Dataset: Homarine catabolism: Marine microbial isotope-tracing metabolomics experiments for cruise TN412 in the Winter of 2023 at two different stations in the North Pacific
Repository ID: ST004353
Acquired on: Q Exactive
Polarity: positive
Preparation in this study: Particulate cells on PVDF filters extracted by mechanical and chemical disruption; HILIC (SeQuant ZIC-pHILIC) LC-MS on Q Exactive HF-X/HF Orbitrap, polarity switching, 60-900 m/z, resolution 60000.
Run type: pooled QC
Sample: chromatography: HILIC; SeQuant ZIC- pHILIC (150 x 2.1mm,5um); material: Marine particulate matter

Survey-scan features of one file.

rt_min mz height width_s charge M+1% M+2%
6.31 196.108 3.3e5 19 - - -
6.33 146.075 6.5e7 21 1 0 -
6.33 138.055 4.6e7 21 1 8 -
6.33 145.072 1.7e7 22 - - -
6.33 144.075 1.3e6 21 - - -
6.33 139.052 6.2e5 20 1 14 22
6.33 94.066 4.9e5 21 - - -
6.33 142.062 4.8e5 18 - - -
6.37 143.065 1.5e6 20 - - -
6.39 145.078 4.5e6 22 - - -
6.39 144.069 4.0e6 22 - - -
6.50 247.167 4.6e5 277 1 18 -
6.50 120.081 4.5e5 9 - - -
6.56 92.037 8.8e5 88 - - -
6.59 61.040 1.6e6 11 1 2 -
6.60 98.072 7.1e5 7 - - -
6.60 73.077 4.7e5 5 - - -
6.60 112.087 3.8e5 5 - - -
6.64 120.081 6.5e5 14 1 10 -
6.65 166.086 6.1e5 20 - - -
6.65 88.076 3.7e5 37 - - -
6.68 62.061 3.2e5 112 - - -
6.71 239.139 7.6e5 294 - - -
6.80 88.076 3.5e5 9 1 6 -
6.94 192.123 3.7e5 20 1 11 -
7.02 83.061 9.5e5 30 - - -
7.04 120.102 4.2e5 7 1 6 -
7.08 120.102 4.6e5 8 1 5 -
7.08 173.128 3.2e5 18 - - -
7.16 88.076 4.1e5 102 - - -
7.18 112.051 5.2e5 4 - - -
7.19 112.087 4.7e5 4 - - -
7.21 98.072 8.5e5 9 1 5 -
7.22 137.046 2.8e6 17 1 7 -
7.22 159.028 6.3e5 17 1 7 -
7.26 112.051 1.0e6 5 - - -
7.26 73.077 4.9e5 11 - - -
7.33 112.051 1.1e6 9 1 6 -
7.33 150.112 6.3e5 13 - - -
7.33 114.092 4.0e5 16 - - -
7.39 144.102 2.1e6 15 1 9 -
7.39 98.072 6.0e5 6 - - -
7.44 132.102 6.3e6 17 1 7 -
7.50 127.073 7.6e5 14 - - -
7.52 118.065 9.9e5 20 - - -
7.52 184.064 4.1e5 11 1 8 -
7.53 76.076 1.5e7 16 1 4 -
7.53 151.144 5.1e5 9 1 11 -
7.61 206.139 1.2e6 18 1 10 -
7.64 157.097 1.4e6 16 1 7 -
7.66 112.051 3.4e6 11 1 4 -
7.72 162.112 6.7e5 15 1 9 -
7.78 182.067 3.6e5 15 - - -
7.84 367.094 3.2e5 43 - - -
7.84 96.089 3.2e5 141 - - -
7.89 179.005 3.9e5 14 - - -
8.01 204.123 8.5e5 16 - - -
8.06 123.097 3.8e5 13 - - -
8.07 118.086 2.6e8 14 1 6 -
8.07 119.083 1.9e6 14 1 12 -
8.07 124.100 1.5e6 14 - - -
8.07 83.061 1.1e6 8 1 6 -
8.07 92.037 7.8e5 52 - - -
8.07 64.016 3.0e5 8 - - -
8.09 73.077 4.7e6 4 - - -
8.09 98.072 4.3e6 4 - - -
8.09 112.087 3.4e6 4 - - -
8.09 62.982 2.7e6 4 - - -
8.09 101.071 2.6e6 5 - - -
8.09 234.918 1.7e6 4 - - -
8.09 168.946 1.4e6 4 - - -
8.09 97.076 1.3e6 5 - - -
8.09 94.046 1.2e6 4 - - -
8.09 124.087 1.1e6 4 - - -
8.09 137.082 1.0e6 9 - - -
8.09 274.910 1.0e6 10 - - -
8.09 176.139 9.1e5 12 1 8 -
8.09 186.944 8.2e5 4 - - -
8.09 146.075 7.7e5 4 - - -
8.09 122.071 7.1e5 5 - - -
8.09 138.055 5.8e5 4 - - -
8.09 120.972 5.5e5 5 - - -
8.09 84.056 5.1e5 4 - - -
8.09 140.068 5.1e5 12 - - -
8.09 122.006 4.8e5 4 - - -
8.09 85.077 4.7e5 4 - - -
8.09 226.936 4.3e5 6 - - -
8.09 141.066 4.2e5 14 - - -
8.09 75.056 4.1e5 4 - - -
8.09 125.082 3.8e5 6 - - -
8.09 87.092 3.7e5 4 - - -
8.09 340.882 3.7e5 5 - - -
8.09 113.071 3.5e5 6 - - -
8.09 292.908 3.4e5 5 - - -
8.10 149.023 3.0e5 155 - - -
8.18 150.058 4.0e5 14 - - -
8.20 118.066 1.0e6 29 - - -
8.21 234.077 1.2e6 117 - - -
8.21 114.092 4.1e5 129 - - -
8.21 157.097 3.8e5 16 - - -
8.24 170.970 3.4e5 22 - - -
8.37 141.031 5.5e5 9 - - -
8.40 137.046 7.7e5 15 1 7 -
8.40 291.070 5.7e5 15 1 12 -
8.43 73.077 5.4e6 3 - - -
8.43 98.072 4.9e6 3 - - -
8.43 101.071 3.1e6 3 - - -
8.43 102.067 9.7e5 3 - - -
8.43 168.946 9.6e5 4 - - -
8.43 84.056 7.0e5 3 - - -
8.43 85.077 6.0e5 3 - - -
8.43 117.066 5.9e5 3 - - -
8.43 122.006 4.9e5 4 1 14 16
8.43 89.071 4.8e5 3 - - -
8.43 116.082 4.5e5 4 - - -
8.43 75.056 4.5e5 5 - - -
8.43 87.092 4.5e5 4 - - -
8.43 120.972 4.2e5 4 - - -
8.43 141.077 3.8e5 4 - - -
8.43 115.087 3.5e5 5 - - -
8.43 100.051 3.3e5 4 - - -
8.43 127.087 3.2e5 3 - - -
8.45 112.087 4.7e6 3 - - -
8.45 97.076 2.8e6 3 - - -
8.45 110.072 2.0e6 3 - - -
8.45 124.087 1.7e6 4 - - -
8.45 137.082 1.7e6 3 - - -
8.45 122.071 1.7e6 3 - - -
8.45 140.082 1.6e6 3 - - -
8.45 151.098 1.2e6 3 - - -
8.45 136.087 1.2e6 3 - - -
8.45 154.097 9.2e5 3 - - -
8.45 123.067 8.6e5 4 - - -
8.45 95.061 8.5e5 4 - - -
8.45 146.075 8.1e5 3 - - -
8.45 163.098 7.7e5 4 - - -
8.45 149.082 7.2e5 4 - - -
8.45 179.093 7.0e5 4 - - -
8.45 125.082 6.9e5 3 - - -
8.45 99.067 6.7e5 4 - - -
8.45 111.092 5.9e5 3 - - -
8.45 186.944 5.7e5 3 1 12 15
8.45 175.098 5.3e5 4 - - -
8.45 113.071 5.3e5 3 - - -
8.45 126.066 5.2e5 3 - - -
8.45 165.113 5.2e5 3 - - -
8.45 125.071 5.1e5 4 - - -
8.45 178.109 5.1e5 4 - - -
8.45 190.107 5.1e5 146 1 10 -
8.45 167.093 5.0e5 6 - - -
8.45 166.098 4.9e5 3 - - -
8.45 152.082 4.8e5 3 - - -
8.45 99.056 4.7e5 5 - - -
8.45 164.093 4.6e5 4 - - -
8.45 109.076 4.5e5 3 - - -
8.45 86.061 4.2e5 39 - - -
8.45 138.103 4.2e5 5 - - -
8.45 139.098 4.2e5 5 - - -
8.45 148.087 4.1e5 4 - - -
8.45 202.109 4.1e5 5 - - -
8.45 138.066 3.8e5 3 - - -
8.45 128.082 3.6e5 3 - - -
8.45 108.056 3.5e5 3 - - -
8.45 165.077 3.5e5 3 - - -
8.45 114.066 3.2e5 3 - - -
8.45 111.056 3.1e5 4 - - -
8.45 207.124 3.0e5 5 - - -
8.59 138.055 3.7e6 14 1 8 -
8.74 171.113 2.1e6 227 - - -
8.74 98.072 1.4e6 6 1 3 -
8.74 112.087 7.6e5 6 - - -
8.74 110.072 4.0e5 4 - - -
8.74 140.082 3.9e5 6 - - -
8.74 97.076 3.9e5 6 - - -
8.74 137.082 3.8e5 6 - - -
8.74 122.071 3.5e5 6 - - -
8.75 83.061 1.1e6 47 - - -
8.75 158.154 4.7e5 34 - - -
8.77 73.077 9.2e5 6 - - -
8.77 101.071 5.5e5 6 - - -
8.77 112.062 3.6e5 8 - - -
8.79 118.065 1.4e6 48 - - -
8.79 175.108 1.2e6 18 1 11 7
8.79 74.097 1.0e6 192 - - -
8.79 158.081 6.9e5 18 1 13 8
8.79 180.124 5.8e5 18 - - -
8.79 181.121 5.7e5 19 - - -
8.80 112.051 4.8e5 13 1 7 5
8.80 163.098 4.8e5 17 - - -
8.80 176.105 3.3e5 17 - - -
8.85 143.081 7.2e5 12 1 8 -
8.88 92.037 6.3e5 7 - - -
8.97 162.112 1.0e7 14 1 8 1
8.98 104.071 2.4e6 200 1 5 -
8.98 285.144 3.9e5 16 1 15 -
9.01 139.050 6.6e5 10 - - -
9.05 148.097 5.8e6 13 1 7 -
9.05 61.040 3.5e5 83 - - -
9.06 236.149 1.0e7 14 1 11 1
9.06 152.057 4.9e6 12 1 6 -
9.06 174.039 3.3e6 14 1 7 -
9.06 146.118 7.3e5 14 1 10 -
9.08 118.065 1.2e6 9 - - -
9.09 98.072 8.0e5 4 - - -
9.09 112.087 7.7e5 4 - - -
9.09 110.072 4.8e5 4 - - -
9.09 137.082 4.1e5 4 - - -
9.09 122.071 3.3e5 4 - - -
9.11 83.061 7.3e5 11 - - -
9.14 121.032 5.5e6 11 1 4 4
9.14 72.081 3.8e5 8 - - -
9.17 173.092 5.8e5 13 1 8 -
9.17 194.085 3.1e5 83 - - -
9.18 165.058 1.9e6 12 1 6 5
9.18 180.102 1.1e6 12 1 11 -
9.20 277.089 8.5e5 11 1 13 3
9.20 92.037 6.9e5 27 - - -
9.20 62.061 4.7e5 184 - - -
9.20 72.081 4.6e5 12 1 6 -
9.21 160.097 3.3e6 13 1 8 -
9.21 118.065 1.1e6 4 - - -
9.26 143.082 6.4e5 12 - - -
9.40 73.077 1.1e6 4 - - -
9.40 98.072 8.4e5 4 - - -
9.40 101.071 6.3e5 4 - - -
9.40 112.087 4.2e5 4 - - -
9.43 124.897 6.5e5 24 - - -
9.46 98.072 6.5e5 3 - - -
9.47 126.895 6.2e5 25 - - -
9.54 88.076 7.6e5 25 1 6 -
9.55 155.081 6.7e6 12 1 7 -
9.55 106.087 5.5e6 15 - - -
9.62 97.992 3.2e5 17 - - -
9.63 139.050 9.9e5 10 1 7 -
9.63 124.041 3.3e5 13 1 8 -
9.66 92.037 6.2e5 10 - - -
9.66 139.018 3.6e5 27 - - -
9.71 116.071 9.5e6 11 1 6 -
9.71 70.066 1.0e6 12 1 5 -
9.79 92.037 5.7e5 11 - - -
9.83 73.077 4.5e6 4 - - -
9.83 98.072 3.6e6 4 - - -
9.83 123.040 3.6e6 96 - - -
9.83 128.954 3.0e6 21 1 1 -
9.83 101.071 2.3e6 4 - - -
9.83 112.087 2.2e6 4 - - -
9.83 164.067 1.7e6 43 1 3 -
9.83 83.061 1.3e6 31 - - -
9.83 97.076 1.1e6 4 - - -
9.83 102.067 9.8e5 5 - - -
9.83 140.082 9.5e5 4 - - -
9.83 139.018 9.5e5 3 1 5 -
9.83 110.072 9.4e5 4 - - -
9.83 137.082 8.3e5 5 - - -
9.83 97.992 7.2e5 31 - - -
9.83 94.046 6.3e5 79 - - -
9.83 122.071 5.8e5 4 - - -
9.83 117.066 5.6e5 4 - - -
9.83 122.006 5.2e5 23 - - -
9.83 85.077 5.1e5 4 - - -
9.83 75.056 5.0e5 13 - - -
9.83 136.087 4.3e5 4 - - -
9.83 84.056 4.1e5 4 - - -
9.83 151.098 3.9e5 4 - - -
9.83 154.097 3.9e5 6 - - -
9.83 186.944 3.9e5 21 1 14 15
9.83 89.071 3.8e5 4 - - -
9.83 113.071 3.7e5 4 - - -
9.83 126.066 3.5e5 4 - - -
9.83 125.082 3.4e5 4 - - -
9.83 128.082 3.3e5 4 - - -
9.83 120.972 3.2e5 17 1 10 17
9.83 86.061 3.1e5 84 - - -
9.85 141.051 5.4e5 82 1 14 -
9.87 198.089 1.1e6 13 1 6 -
9.87 88.076 3.7e5 39 - - -
9.91 92.037 5.7e5 10 - - -
9.91 438.159 5.0e5 10 1 18 -
9.93 164.092 1.0e6 17 1 7 -
9.93 152.071 6.8e5 12 - - -
9.93 367.094 5.0e5 33 - - -
9.93 62.982 4.0e5 10 - - -
9.99 62.061 4.0e5 23 - - -
10.00 182.094 5.8e5 12 1 10 -
10.00 82.014 3.3e5 58 - - -
10.04 114.092 4.6e5 40 - - -
10.05 124.041 4.4e5 29 - - -
10.07 277.089 6.5e5 15 - - -
10.07 125.038 5.1e5 85 - - -
10.10 143.081 3.5e6 12 1 10 2
10.10 133.099 5.9e5 12 - - -
10.10 166.086 5.7e5 12 1 12 -
10.11 132.102 8.7e7 12 1 7 -
10.13 61.040 3.5e5 48 - - -
10.14 250.988 7.6e6 121 - - -
10.14 268.014 5.0e5 34 - - -
10.17 160.097 6.4e5 14 1 10 -
10.19 80.948 6.2e5 37 - - -
10.19 182.081 3.1e5 16 - - -
10.25 246.097 3.0e6 10 1 11 2
10.30 176.128 5.0e5 15 1 9 -
10.33 92.037 6.1e5 18 - - -
10.34 163.116 4.2e5 17 - - -
10.36 212.095 1.3e7 177 1 7 -
10.39 162.112 5.3e6 17 - - -
10.39 114.092 4.1e5 17 - - -
10.40 135.047 2.7e7 12 1 6 4
10.40 179.074 8.5e5 13 1 8 7
10.45 92.037 5.0e5 5 - - -
10.46 145.061 3.2e6 10 1 7 -
10.46 134.081 2.0e6 9 1 6 -
10.48 146.117 4.7e6 11 1 8 1
10.48 160.133 3.2e5 14 - - -
10.49 271.129 8.6e5 13 - - -
10.49 94.045 4.2e5 10 - - -
10.54 129.066 2.7e6 11 1 6 -
10.54 83.061 6.7e5 20 - - -
10.54 329.134 3.4e5 11 - - -
10.59 236.149 2.0e7 12 1 11 1
10.65 92.037 5.6e5 5 - - -
10.71 80.948 3.1e5 21 - - -
10.77 83.061 4.9e5 6 - - -
10.77 277.089 3.6e5 13 1 10 -
10.80 272.134 1.9e6 12 1 9 2
10.80 255.107 1.0e6 12 1 10 -
10.87 329.134 8.3e5 12 1 17 3
10.87 266.160 5.0e5 12 1 13 -
10.88 156.032 4.3e5 12 1 6 -
10.88 159.076 3.5e5 11 1 8 -
10.95 92.037 6.1e5 19 - - -
10.96 190.107 1.3e6 10 1 9 -
10.96 90.055 3.8e5 8 - - -
11.01 247.058 3.7e6 9 1 7 2
11.01 98.985 6.2e5 9 - - -
11.06 176.128 1.4e6 10 1 9 -
11.07 169.093 9.1e5 9 - - -
11.10 444.057 7.9e5 29 - - -
11.12 338.050 1.2e6 28 - - -
11.12 393.050 3.7e5 24 - - -
11.14 340.047 9.5e5 28 - - -
11.14 92.037 5.1e5 20 - - -
11.14 285.047 4.4e5 24 - - -
11.14 342.044 4.1e5 26 - - -
11.14 550.063 3.2e5 22 - - -
11.15 711.070 6.3e6 28 1 13 -
11.15 717.061 3.3e6 28 - - -
11.15 719.058 1.4e6 28 1 7 33
11.15 552.060 7.2e5 24 - - -
11.15 553.059 6.6e5 18 - - -
11.15 177.043 6.5e5 29 - - -
11.15 192.123 5.5e5 10 1 9 -
11.15 605.063 3.2e5 23 1 56 96
11.17 713.067 7.4e6 28 1 12 79
11.17 709.073 3.0e6 28 1 13 -
11.17 446.054 8.6e5 28 - - -
11.17 707.076 7.4e5 28 - - -
11.17 179.040 6.5e5 27 - - -
11.17 554.057 5.8e5 24 1 54 38
11.17 448.051 5.6e5 28 1 12 41
11.17 551.062 4.6e5 24 - - -
11.17 391.053 4.0e5 24 - - -
11.18 499.057 8.4e5 25 1 8 72
11.18 336.053 5.8e5 28 - - -
11.20 497.060 6.5e5 24 - - -
11.20 194.010 3.5e5 47 - - -
11.21 347.145 4.7e5 14 1 13 -
11.21 152.983 3.6e5 46 - - -
11.23 94.046 6.1e5 41 - - -
11.23 156.984 3.3e5 51 1 9 37
11.24 196.007 3.0e5 50 - - -
11.27 252.144 3.1e7 11 1 11 1
11.27 176.092 1.3e6 9 1 11 5
11.27 120.066 5.3e5 9 1 6 -
11.29 181.108 6.6e5 9 - - -
11.29 141.006 5.0e5 21 1 6 50
11.29 182.033 4.1e5 32 - - -
11.29 100.025 3.0e5 5 - - -
11.30 80.948 3.6e5 7 - - -
11.32 114.092 3.8e5 12 - - -
11.34 338.342 5.5e5 416 - - -
11.34 92.037 5.2e5 6 - - -
11.35 190.107 6.7e5 10 1 11 -
11.38 104.071 9.8e5 20 - - -
11.38 100.025 4.8e5 12 1 15 -
11.40 122.006 4.0e5 6 - - -
11.45 193.053 3.5e6 10 1 8 4
11.45 139.018 7.5e5 27 - - -
11.45 114.092 3.8e5 17 - - -
11.46 179.074 8.1e6 10 1 8 5
11.46 117.055 7.8e5 10 1 6 -
11.51 245.113 9.7e6 11 1 11 1
11.51 156.077 8.0e5 19 - - -
11.51 269.105 6.1e5 11 1 13 5
11.51 110.072 3.5e5 9 - - -
11.54 90.092 4.5e5 23 - - -
11.57 126.022 1.4e6 10 1 3 4
11.59 90.055 2.1e6 9 1 4 -
11.59 110.072 3.0e5 12 - - -
11.60 132.077 3.1e6 9 1 4 -
11.60 367.094 1.2e6 115 - - -
